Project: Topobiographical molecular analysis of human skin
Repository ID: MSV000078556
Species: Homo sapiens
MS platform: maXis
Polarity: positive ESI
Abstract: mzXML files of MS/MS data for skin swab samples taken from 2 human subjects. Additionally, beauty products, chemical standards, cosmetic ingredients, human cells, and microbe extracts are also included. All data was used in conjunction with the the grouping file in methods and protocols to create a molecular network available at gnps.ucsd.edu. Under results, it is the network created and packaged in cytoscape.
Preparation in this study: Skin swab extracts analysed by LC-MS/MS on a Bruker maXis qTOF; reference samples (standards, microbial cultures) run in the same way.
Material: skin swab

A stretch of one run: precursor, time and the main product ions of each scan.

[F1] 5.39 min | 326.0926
[105.031] 999 / [149.057] 767 / [285.274] 523 / [189.041] 476 / [314.165] 360 / [267.266] 325 / [324.185] 290 / [270.191] 279 / [106.035] 267 / [127.150] 267 / [293.200] 267 / [147.115] 256 / [215.189] 256 / [251.052] 256

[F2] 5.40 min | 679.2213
[365.133] 999 / [337.102] 579 / [366.136] 236 / [338.105] 122 / [367.139] 41 / [221.133] 29 / [133.083] 28 / [171.118] 22 / [177.110] 21

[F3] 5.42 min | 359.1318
[163.073] 999 / [105.032] 426 / [149.057] 203 / [164.076] 122 / [106.034] 46

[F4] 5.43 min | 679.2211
[365.134] 999 / [337.102] 640 / [366.136] 317 / [338.104] 96 / [367.136] 55 / [339.107] 50 / [133.082] 45 / [643.394] 28 / [258.276] 27 / [361.224] 26 / [337.226] 23 / [518.764] 23 / [261.109] 22 / [175.133] 21

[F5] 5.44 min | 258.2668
[163.073] 999 / [240.264] 565 / [105.031] 475 / [189.108] 331 / [125.093] 324 / [143.103] 282 / [171.101] 276 / [226.184] 262 / [173.145] 200 / [248.134] 186 / [149.131] 172 / [99.040] 158 / [225.182] 158 / [99.075] 152

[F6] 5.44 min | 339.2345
[337.103] 999 / [105.031] 24 / [163.075] 23 / [303.301] 22

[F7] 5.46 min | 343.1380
[163.074] 999 / [105.032] 425 / [164.077] 102 / [106.033] 75 / [282.274] 33 / [128.109] 32 / [327.074] 28 / [312.160] 25 / [165.081] 24 / [175.107] 24 / [249.187] 24 / [155.103] 23 / [193.161] 22 / [237.147] 22

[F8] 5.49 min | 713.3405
[133.083] 999 / [177.111] 907 / [365.133] 617 / [139.107] 539 / [367.237] 526 / [710.417] 513 / [227.122] 500 / [233.168] 486 / [337.107] 486 / [711.380] 486 / [123.082] 473 / [273.166] 460 / [509.295] 447 / [495.243] 434

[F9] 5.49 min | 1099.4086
[979.422] 999 / [799.345] 676 / [477.256] 555 / [739.332] 444 / [679.301] 404 / [143.081] 393 / [1094.486] 373 / [1096.534] 373 / [261.156] 363 / [859.373] 353 / [235.144] 343 / [681.306] 323 / [740.328] 313 / [1040.427] 303

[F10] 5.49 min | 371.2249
[171.099] 999 / [227.127] 745 / [189.108] 634 / [127.109] 618 / [231.211] 507 / [125.095] 476 / [279.189] 428 / [228.123] 412 / [159.115] 396 / [313.172] 396 / [203.185] 381 / [349.080] 381 / [362.191] 365 / [241.119] 349

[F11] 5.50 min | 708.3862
[365.133] 999 / [366.136] 410 / [411.230] 93 / [201.110] 92 / [273.168] 88 / [184.070] 85 / [177.111] 78 / [367.144] 78 / [691.350] 61 / [133.080] 59 / [691.394] 55 / [337.104] 53 / [447.275] 53 / [601.324] 47

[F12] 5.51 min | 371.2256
[171.098] 999 / [189.109] 608 / [125.094] 594 / [227.126] 449 / [128.112] 333 / [127.107] 304 / [173.114] 290 / [147.112] 239 / [339.167] 232 / [369.256] 217 / [364.195] 203 / [277.223] 195 / [244.135] 188 / [178.023] 181

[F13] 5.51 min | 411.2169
[177.090] 999 / [347.117] 559 / [244.176] 474 / [156.978] 457 / [241.104] 457 / [242.061] 457 / [349.110] 440 / [393.117] 423 / [149.130] 407 / [179.001] 407 / [305.115] 407 / [383.165] 407 / [161.057] 390 / [184.074] 390

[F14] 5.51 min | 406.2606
[371.241] 999 / [227.126] 333 / [245.139] 195 / [201.146] 148 / [372.239] 127 / [251.047] 119 / [163.075] 98 / [371.172] 94 / [130.930] 90 / [367.222] 90 / [391.286] 90 / [391.321] 90 / [147.112] 83 / [282.080] 83

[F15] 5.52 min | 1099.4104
[859.376] 999 / [919.393] 704 / [537.285] 647 / [799.347] 602 / [1095.531] 568 / [739.327] 556 / [1095.491] 545 / [800.361] 511 / [499.246] 488 / [620.294] 420 / [679.301] 409 / [619.286] 386 / [141.067] 375 / [235.109] 375

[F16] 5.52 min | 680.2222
[365.133] 999 / [337.102] 562 / [366.137] 198 / [338.106] 101 / [367.139] 87 / [366.197] 26 / [339.110] 25 / [365.230] 23 / [367.241] 22 / [677.330] 20

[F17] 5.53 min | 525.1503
[149.055] 999 / [365.135] 899 / [505.353] 799 / [523.324] 774 / [261.189] 724 / [303.236] 724 / [131.080] 699 / [185.036] 674 / [209.154] 674 / [509.354] 674 / [366.118] 649 / [470.349] 649 / [212.129] 624 / [281.253] 624

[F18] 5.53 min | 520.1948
[149.058] 999 / [293.099] 360 / [105.033] 269 / [193.083] 218 / [99.045] 164 / [184.071] 145 / [507.488] 114 / [163.074] 107 / [294.103] 107 / [207.058] 95 / [207.132] 92 / [229.142] 92 / [106.049] 89 / [310.115] 82

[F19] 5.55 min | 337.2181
[335.216] 999 / [300.257] 730 / [265.188] 653 / [155.110] 614 / [279.237] 576 / [195.050] 518 / [125.094] 500 / [105.032] 480 / [188.787] 480 / [219.206] 480 / [305.205] 480 / [152.979] 461 / [255.108] 461 / [139.138] 442

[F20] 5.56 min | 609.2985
[337.105] 999 / [607.341] 897 / [265.133] 661 / [267.158] 602 / [591.389] 500 / [182.121] 411 / [190.128] 411 / [379.228] 397 / [134.093] 382 / [125.098] 367 / [186.116] 367 / [572.226] 367 / [95.083] 353 / [102.068] 353

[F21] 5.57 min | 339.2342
[337.102] 999 / [163.073] 66 / [337.232] 64 / [193.119] 37 / [105.031] 36 / [162.083] 27 / [279.196] 24 / [261.185] 20 / [282.221] 20 / [333.777] 20

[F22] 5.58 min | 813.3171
[157.098] 999 / [732.348] 890 / [251.179] 812 / [810.470] 812 / [365.134] 656 / [393.202] 625 / [573.260] 625 / [353.210] 609 / [169.100] 593 / [339.158] 546 / [131.084] 515 / [93.068] 500 / [117.067] 500 / [432.254] 500

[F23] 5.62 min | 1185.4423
[1005.427] 999 / [1066.456] 743 / [1065.447] 660 / [1006.423] 532 / [885.385] 449 / [503.275] 376 / [315.177] 367 / [705.309] 367 / [645.293] 357 / [886.386] 348 / [946.398] 312 / [1126.469] 312 / [213.124] 302 / [382.215] 293

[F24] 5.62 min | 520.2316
[163.073] 999 / [117.088] 423 / [184.070] 402 / [164.076] 365 / [501.325] 328 / [105.031] 270 / [221.114] 243 / [124.997] 222 / [502.330] 190 / [207.064] 169 / [344.700] 164 / [518.302] 164 / [236.963] 148 / [498.492] 148

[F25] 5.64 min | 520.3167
[163.074] 999 / [184.072] 927 / [104.105] 664 / [117.090] 350 / [502.326] 314 / [369.133] 245 / [124.999] 220 / [221.117] 191 / [365.136] 184 / [480.482] 148 / [105.109] 144 / [149.021] 133 / [265.104] 130 / [517.313] 126

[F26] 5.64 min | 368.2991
[366.137] 999 / [307.258] 234 / [106.082] 80 / [243.130] 49 / [181.122] 47 / [340.350] 44 / [121.038] 42 / [179.143] 41 / [249.147] 41 / [351.305] 39 / [139.107] 37 / [251.194] 37 / [143.101] 36 / [180.136] 36

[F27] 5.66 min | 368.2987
[366.138] 999 / [307.262] 194 / [106.083] 121 / [365.132] 114 / [267.159] 63 / [308.262] 48 / [268.129] 41 / [135.133] 39 / [311.219] 39 / [349.240] 38 / [179.141] 37 / [338.120] 37 / [349.192] 37 / [244.881] 35

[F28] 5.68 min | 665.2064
[351.118] 999 / [337.100] 519 / [365.131] 390 / [352.121] 253 / [338.111] 131 / [663.402] 95 / [339.108] 83 / [348.705] 72 / [662.402] 72 / [190.118] 70 / [242.157] 65 / [320.249] 65 / [366.142] 65 / [146.094] 63

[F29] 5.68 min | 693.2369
[365.135] 999 / [351.118] 574 / [352.127] 199 / [366.138] 187 / [133.084] 119 / [367.138] 78 / [691.421] 78 / [443.231] 71 / [163.072] 66 / [337.102] 66 / [188.102] 64 / [124.081] 62 / [299.178] 62 / [103.067] 59

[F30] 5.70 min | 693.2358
[365.134] 999 / [351.116] 722 / [366.137] 430 / [352.122] 91 / [367.140] 72 / [691.367] 72 / [133.085] 65 / [381.254] 61 / [691.400] 61 / [213.109] 58 / [167.108] 49 / [353.127] 49 / [221.137] 47 / [163.074] 46

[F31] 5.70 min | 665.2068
[351.117] 999 / [337.102] 773 / [338.104] 225 / [352.120] 122 / [365.133] 104 / [663.355] 82 / [133.083] 66 / [272.211] 59 / [381.193] 50 / [210.119] 47 / [102.066] 45 / [168.107] 45 / [329.140] 45 / [133.066] 44

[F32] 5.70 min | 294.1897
[250.202] 999 / [192.148] 961 / [173.126] 922 / [288.700] 922 / [107.071] 845 / [163.107] 845 / [265.004] 845 / [273.012] 845 / [113.040] 807 / [122.103] 807 / [141.124] 807 / [180.107] 807 / [216.024] 807 / [105.068] 769

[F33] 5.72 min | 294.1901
[273.696] 999 / [247.200] 949 / [277.214] 924 / [167.136] 849 / [219.207] 824 / [112.034] 774 / [292.196] 774 / [279.226] 749 / [275.196] 699 / [109.065] 649 / [179.099] 649 / [223.162] 649 / [221.227] 599 / [215.020] 574

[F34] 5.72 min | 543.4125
[272.220] 999 / [273.222] 158 / [337.105] 85 / [498.482] 79 / [274.223] 50 / [377.183] 44 / [507.361] 33 / [310.162] 30 / [105.036] 27 / [274.173] 27 / [489.360] 26 / [406.710] 25 / [107.087] 24 / [109.100] 24

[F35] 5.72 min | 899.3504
[316.179] 999 / [277.194] 927 / [337.213] 885 / [278.198] 756 / [141.067] 699 / [109.062] 571 / [181.101] 556 / [171.118] 542 / [221.133] 542 / [539.260] 528 / [187.111] 514 / [479.235] 485 / [279.191] 471 / [227.128] 457

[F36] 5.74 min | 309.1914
[193.120] 999 / [194.124] 165 / [291.193] 115 / [293.206] 106 / [275.203] 68 / [123.044] 49 / [294.217] 46 / [235.002] 33 / [307.192] 32 / [122.059] 31 / [307.314] 31 / [123.116] 30 / [139.105] 30 / [262.198] 30

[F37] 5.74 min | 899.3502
[337.210] 999 / [117.068] 791 / [277.191] 713 / [539.265] 584 / [847.370] 571 / [183.114] 558 / [131.083] 506 / [205.100] 493 / [540.255] 454 / [818.381] 428 / [317.122] 415 / [105.068] 376 / [599.295] 376 / [698.030] 376

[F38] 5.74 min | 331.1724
[149.058] 999 / [105.032] 292 / [106.035] 53 / [150.063] 44 / [209.189] 35 / [295.226] 35 / [311.235] 35 / [151.142] 33 / [240.224] 32 / [113.967] 29 / [179.004] 29 / [209.117] 29 / [223.136] 28 / [108.088] 27

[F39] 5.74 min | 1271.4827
[1151.491] 999 / [1211.504] 570 / [971.440] 488 / [1212.511] 466 / [1091.475] 444 / [972.424] 407 / [1093.473] 348 / [1213.504] 326 / [469.270] 266 / [181.095] 259 / [1152.493] 259 / [1267.582] 244 / [223.150] 237 / [792.379] 237

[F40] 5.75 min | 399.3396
[296.292] 999 / [297.295] 201 / [187.143] 32 / [298.298] 25 / [141.122] 22 / [195.066] 20

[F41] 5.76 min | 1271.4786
[1151.486] 999 / [1031.439] 670 / [971.426] 636 / [1091.466] 624 / [1211.511] 579 / [1213.516] 579 / [1032.446] 568 / [1212.494] 568 / [1268.564] 568 / [911.414] 477 / [851.376] 465 / [1152.488] 465 / [1153.494] 465 / [1092.468] 443

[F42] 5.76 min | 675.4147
[365.134] 999 / [337.103] 366 / [366.134] 197 / [163.074] 158 / [338.106] 75 / [133.084] 68 / [145.098] 52 / [334.191] 44 / [335.216] 44 / [315.127] 43 / [451.320] 43 / [673.455] 43 / [105.033] 41 / [465.693] 39

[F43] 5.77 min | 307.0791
[291.192] 999 / [163.072] 273 / [263.198] 188 / [153.088] 167 / [165.089] 167 / [245.184] 149 / [193.119] 134 / [171.106] 124 / [201.109] 113 / [273.186] 108 / [292.196] 103 / [205.154] 100 / [179.103] 95 / [299.164] 77

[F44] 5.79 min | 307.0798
[291.192] 999 / [163.075] 800 / [165.089] 256 / [263.198] 230 / [153.090] 218 / [179.105] 195 / [164.077] 171 / [171.100] 157 / [271.166] 150 / [105.032] 129 / [292.196] 108 / [123.044] 101 / [245.189] 96 / [107.085] 84

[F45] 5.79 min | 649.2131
[337.102] 999 / [365.134] 915 / [338.107] 149 / [366.137] 141 / [369.056] 61 / [647.364] 51 / [367.148] 46 / [209.117] 43 / [339.104] 43 / [331.184] 42 / [168.107] 39 / [366.403] 39 / [647.416] 38 / [149.058] 37

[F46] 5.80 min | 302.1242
[163.073] 999 / [105.033] 215 / [164.079] 116 / [178.089] 76 / [98.974] 54 / [153.057] 52 / [251.988] 52 / [275.148] 52 / [283.184] 50 / [106.038] 47 / [228.216] 47 / [267.176] 47 / [255.126] 43 / [283.063] 43

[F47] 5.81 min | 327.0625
[285.272] 999 / [286.282] 620 / [95.085] 526 / [123.078] 452 / [308.259] 452 / [168.054] 442 / [325.195] 431 / [267.262] 421 / [293.209] 389 / [165.086] 294 / [152.061] 273 / [323.155] 263 / [155.109] 252 / [169.124] 252

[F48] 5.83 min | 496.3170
[184.072] 999 / [104.105] 679 / [124.998] 422 / [478.328] 411 / [258.110] 205 / [261.104] 183 / [365.134] 183 / [185.077] 171 / [386.651] 171 / [110.062] 165 / [177.082] 165 / [457.326] 160 / [227.103] 154 / [453.207] 154

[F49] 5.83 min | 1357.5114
[1238.521] 999 / [1237.509] 840 / [1297.540] 819 / [1177.505] 619 / [1178.495] 570 / [1239.531] 570 / [1299.565] 539 / [1298.543] 530 / [495.295] 370 / [1062.560] 370 / [1117.484] 330 / [1118.475] 310 / [295.156] 290 / [213.126] 280

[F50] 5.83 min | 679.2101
[365.134] 999 / [337.102] 530 / [366.136] 246 / [338.104] 98 / [367.139] 80 / [199.126] 37 / [124.081] 28 / [307.164] 24 / [368.139] 24 / [206.132] 20

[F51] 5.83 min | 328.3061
[310.307] 999 / [311.311] 394 / [285.275] 225 / [149.058] 210 / [280.296] 170 / [239.227] 129 / [286.284] 129 / [295.233] 103 / [275.192] 100 / [127.112] 96 / [197.096] 96 / [304.289] 96 / [312.313] 96 / [123.118] 92

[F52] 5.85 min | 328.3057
[310.308] 999 / [311.309] 257 / [285.274] 199 / [303.288] 125 / [295.186] 122 / [292.301] 118 / [149.060] 111 / [283.176] 98 / [95.081] 91 / [287.168] 88 / [309.709] 88 / [139.105] 84 / [238.081] 84 / [317.709] 84

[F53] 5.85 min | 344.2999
[163.073] 999 / [105.031] 256 / [164.077] 64 / [106.082] 56 / [106.035] 41 / [283.263] 29 / [284.262] 28 / [131.089] 27 / [230.196] 27 / [153.092] 26 / [241.242] 26 / [150.986] 25 / [193.122] 25 / [228.189] 25

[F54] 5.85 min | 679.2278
[365.133] 999 / [337.103] 519 / [366.137] 241 / [338.105] 147 / [177.109] 32 / [458.210] 29 / [146.091] 28 / [367.142] 27 / [171.115] 25 / [505.298] 24 / [339.119] 23 / [201.122] 20

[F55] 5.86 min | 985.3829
[129.070] 999 / [981.468] 925 / [227.127] 870 / [143.085] 851 / [363.227] 851 / [904.428] 796 / [191.087] 777 / [685.325] 722 / [747.372] 685 / [625.300] 666 / [980.461] 666 / [161.095] 648 / [805.357] 629 / [119.083] 610

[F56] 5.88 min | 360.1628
[163.074] 999 / [105.032] 355 / [164.077] 102 / [106.034] 25

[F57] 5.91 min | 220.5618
[209.062] 999 / [105.033] 527 / [200.058] 260 / [178.999] 197 / [197.010] 159 / [210.064] 129 / [160.989] 126 / [130.976] 124 / [218.069] 114 / [215.021] 88 / [116.999] 86 / [178.876] 86 / [150.984] 73 / [191.055] 68

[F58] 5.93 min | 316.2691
[149.058] 999 / [105.032] 205 / [150.063] 119 / [178.090] 49 / [177.088] 46 / [211.131] 40 / [106.035] 39 / [314.147] 39 / [149.033] 37 / [106.085] 34 / [293.040] 34 / [181.116] 32 / [213.039] 31 / [235.057] 31

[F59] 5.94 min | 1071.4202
[177.103] 999 / [771.355] 945 / [1069.447] 856 / [193.100] 803 / [1067.514] 785 / [711.329] 767 / [129.068] 696 / [131.085] 696 / [390.900] 696 / [449.268] 678 / [892.387] 624 / [831.373] 589 / [282.080] 571 / [219.117] 553

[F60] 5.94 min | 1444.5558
[1383.573] 999 / [1385.580] 700 / [1323.568] 690 / [1263.547] 600 / [1384.590] 454 / [1325.589] 399 / [229.109] 363 / [1265.544] 354 / [104.107] 309 / [1264.555] 309 / [1441.605] 272 / [1204.506] 254 / [455.996] 236 / [1324.578] 236

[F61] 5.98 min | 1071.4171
[831.374] 999 / [131.083] 784 / [329.227] 744 / [421.214] 725 / [167.085] 705 / [651.318] 705 / [255.132] 607 / [531.266] 568 / [224.146] 548 / [492.898] 548 / [155.081] 529 / [951.415] 529 / [272.148] 509 / [542.582] 509

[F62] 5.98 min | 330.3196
[149.058] 999 / [105.032] 374 / [150.062] 163 / [312.324] 147 / [294.314] 69 / [120.066] 49 / [183.201] 49 / [210.081] 49 / [295.226] 49 / [162.093] 47 / [209.122] 47 / [133.080] 45 / [227.058] 45 / [296.984] 45

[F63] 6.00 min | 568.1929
[149.058] 999 / [341.100] 500 / [193.084] 379 / [105.032] 272 / [342.103] 116 / [150.061] 88 / [194.087] 83 / [106.034] 56 / [385.126] 25

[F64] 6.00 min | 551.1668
[149.058] 999 / [193.084] 360 / [105.033] 232 / [150.061] 102 / [341.099] 98 / [106.034] 40 / [194.088] 35 / [385.129] 33 / [163.073] 30 / [342.105] 30 / [151.064] 28 / [548.354] 28 / [337.101] 25 / [386.137] 25

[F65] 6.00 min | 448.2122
[163.073] 999 / [149.057] 596 / [105.031] 448 / [164.075] 230 / [150.057] 186 / [359.249] 113 / [142.009] 95 / [431.211] 85 / [219.124] 82 / [385.124] 79 / [107.074] 76 / [165.081] 76 / [237.177] 76 / [315.184] 76

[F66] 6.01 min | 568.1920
[149.057] 999 / [341.101] 516 / [193.085] 462 / [105.032] 190 / [150.059] 145 / [342.102] 135 / [194.089] 126 / [385.124] 51 / [527.978] 46 / [565.290] 46 / [199.128] 40 / [401.729] 40 / [438.235] 40 / [389.318] 37

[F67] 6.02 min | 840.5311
[175.129] 999 / [233.186] 906 / [124.081] 875 / [133.082] 875 / [212.048] 875 / [243.155] 875 / [365.133] 843 / [249.056] 812 / [508.293] 812 / [168.101] 781 / [107.081] 749 / [190.111] 749 / [223.165] 749 / [257.044] 749

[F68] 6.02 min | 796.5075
[779.504] 999 / [780.499] 899 / [205.120] 583 / [627.529] 549 / [135.080] 533 / [280.150] 500 / [793.480] 500 / [121.018] 466 / [155.098] 466 / [159.070] 466 / [338.208] 466 / [277.094] 449 / [107.087] 433 / [177.128] 433

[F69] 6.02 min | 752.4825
[365.135] 999 / [251.045] 832 / [111.078] 772 / [233.185] 742 / [117.070] 681 / [736.497] 514 / [165.077] 500 / [366.133] 500 / [455.538] 484 / [252.168] 469 / [693.599] 454 / [131.068] 439 / [735.486] 439 / [120.081] 409

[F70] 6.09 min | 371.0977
[105.032] 999 / [163.074] 715 / [164.075] 157 / [354.270] 148 / [353.267] 120 / [177.090] 77 / [150.981] 75 / [106.036] 73 / [309.096] 73 / [164.993] 67 / [253.005] 65 / [317.008] 58 / [368.147] 58 / [235.002] 54

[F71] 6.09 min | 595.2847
[177.089] 999 / [401.214] 722 / [377.192] 615 / [273.168] 578 / [105.031] 336 / [378.193] 288 / [201.111] 241 / [473.272] 218 / [178.092] 180 / [111.043] 170 / [577.298] 153 / [274.169] 146 / [474.272] 110 / [505.233] 93

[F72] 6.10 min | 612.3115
[177.090] 999 / [401.215] 803 / [377.194] 779 / [273.168] 767 / [105.033] 436 / [577.298] 400 / [178.092] 367 / [402.212] 277 / [317.131] 269 / [473.273] 241 / [595.311] 241 / [111.042] 216 / [474.277] 212 / [274.174] 188

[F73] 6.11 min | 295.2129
[277.214] 999 / [278.216] 242 / [151.110] 235 / [249.220] 122 / [259.203] 120 / [135.116] 115 / [153.090] 101 / [231.210] 96 / [152.112] 92 / [147.116] 85 / [241.190] 85 / [171.113] 78 / [179.138] 75 / [125.095] 66

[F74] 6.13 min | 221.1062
[105.032] 999 / [163.074] 366 / [215.020] 282 / [179.000] 206 / [197.013] 193 / [160.987] 147 / [106.035] 84 / [159.964] 71 / [110.955] 69 / [173.048] 66 / [209.028] 66 / [216.074] 64 / [212.979] 61 / [216.021] 61

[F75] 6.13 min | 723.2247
[381.107] 999 / [382.110] 332 / [383.106] 172 / [384.114] 77 / [199.125] 34 / [133.081] 29 / [191.138] 25 / [329.200] 21

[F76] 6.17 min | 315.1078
[149.057] 999 / [105.032] 442 / [313.162] 138 / [106.036] 108 / [150.061] 99 / [177.089] 72 / [280.217] 49 / [222.222] 47 / [165.125] 45 / [245.230] 45 / [194.123] 44 / [239.166] 44 / [263.004] 44 / [313.285] 44

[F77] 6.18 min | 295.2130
[277.213] 999 / [151.109] 410 / [231.207] 188 / [259.209] 160 / [257.250] 136 / [161.131] 119 / [249.217] 119 / [278.214] 108 / [131.082] 105 / [133.094] 102 / [179.141] 75 / [242.204] 75 / [276.013] 75 / [293.217] 75

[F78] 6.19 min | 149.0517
[105.032] 999 / [110.031] 303 / [80.055] 247 / [116.046] 247 / [86.967] 224 / [121.037] 224 / [132.002] 224 / [147.110] 224 / [101.004] 213

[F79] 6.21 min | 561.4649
[261.106] 999 / [121.101] 794 / [123.111] 691 / [124.075] 691 / [365.127] 691 / [459.727] 691 / [124.121] 666 / [149.128] 640 / [177.112] 640 / [235.198] 640 / [307.265] 640 / [107.083] 614 / [147.112] 614 / [179.190] 614

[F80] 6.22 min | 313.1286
[149.058] 999 / [149.021] 365 / [105.031] 265 / [91.053] 222 / [150.060] 100 / [277.213] 85 / [106.036] 74 / [92.055] 71 / [175.144] 68 / [121.023] 61 / [177.088] 53 / [295.159] 51 / [169.121] 48 / [112.124] 47

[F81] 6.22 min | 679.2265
[365.133] 999 / [337.102] 296 / [366.136] 204 / [338.105] 64 / [367.139] 53 / [177.110] 25 / [221.134] 23

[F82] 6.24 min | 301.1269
[177.088] 999 / [285.275] 642 / [163.150] 452 / [157.053] 333 / [169.047] 333 / [183.059] 321 / [232.092] 321 / [107.044] 309 / [127.109] 309 / [184.104] 297 / [121.101] 285 / [151.113] 285 / [295.906] 273 / [105.036] 262

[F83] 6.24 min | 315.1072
[149.057] 999 / [105.032] 311 / [177.086] 218 / [313.160] 210 / [245.222] 117 / [150.062] 109 / [107.083] 54 / [109.099] 52 / [246.220] 50 / [106.035] 48 / [117.068] 48 / [214.108] 46 / [123.080] 44 / [223.061] 44

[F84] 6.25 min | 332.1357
[149.058] 999 / [105.032] 407 / [150.061] 126 / [151.070] 58 / [241.140] 51 / [106.035] 49 / [245.236] 46 / [296.128] 46 / [309.132] 44 / [198.993] 42 / [96.006] 39 / [279.225] 39 / [135.113] 37 / [172.972] 37

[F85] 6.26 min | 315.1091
[149.058] 999 / [105.032] 226 / [177.088] 174 / [313.159] 101 / [150.061] 94 / [153.023] 45 / [106.035] 43 / [148.810] 43 / [225.222] 43 / [176.943] 42 / [313.205] 42 / [140.110] 40 / [141.124] 40 / [181.191] 40

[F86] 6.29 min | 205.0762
[149.022] 999 / [150.026] 161 / [163.939] 136 / [145.943] 82 / [190.037] 82 / [197.009] 82 / [186.961] 79 / [128.952] 76 / [165.091] 76 / [195.111] 76 / [135.113] 73 / [139.011] 73 / [121.025] 70 / [163.110] 70

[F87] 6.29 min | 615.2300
[337.102] 999 / [338.106] 133 / [227.197] 114 / [595.391] 46 / [217.118] 38 / [597.411] 37 / [133.084] 35 / [371.243] 29 / [337.238] 26 / [243.145] 24 / [212.123] 24 / [109.099] 22 / [221.134] 22 / [339.109] 22

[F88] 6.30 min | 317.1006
[149.058] 999 / [105.032] 424 / [177.092] 248 / [150.061] 182 / [106.035] 108 / [109.100] 85 / [296.166] 83 / [267.079] 80 / [297.055] 80 / [255.310] 77 / [151.092] 74 / [155.061] 74 / [245.071] 68 / [260.145] 68

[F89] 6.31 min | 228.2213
[163.936] 999 / [149.058] 745 / [180.112] 525 / [187.151] 508 / [195.109] 457 / [105.034] 423 / [157.974] 423 / [225.004] 423 / [121.099] 406 / [214.108] 406 / [209.145] 389 / [128.947] 372 / [186.106] 372 / [144.988] 356

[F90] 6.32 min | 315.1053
[149.058] 999 / [105.032] 348 / [313.160] 221 / [279.235] 127 / [177.087] 119 / [150.060] 98 / [313.271] 66 / [91.054] 64 / [292.153] 58 / [135.113] 56 / [151.101] 52 / [263.229] 52 / [313.218] 52 / [179.003] 50

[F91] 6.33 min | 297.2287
[169.121] 999 / [279.229] 894 / [127.110] 407 / [155.141] 211 / [109.100] 210 / [280.233] 195 / [170.125] 169 / [209.151] 168 / [135.114] 147 / [251.235] 133 / [179.142] 106 / [137.131] 105 / [243.206] 104 / [123.114] 95
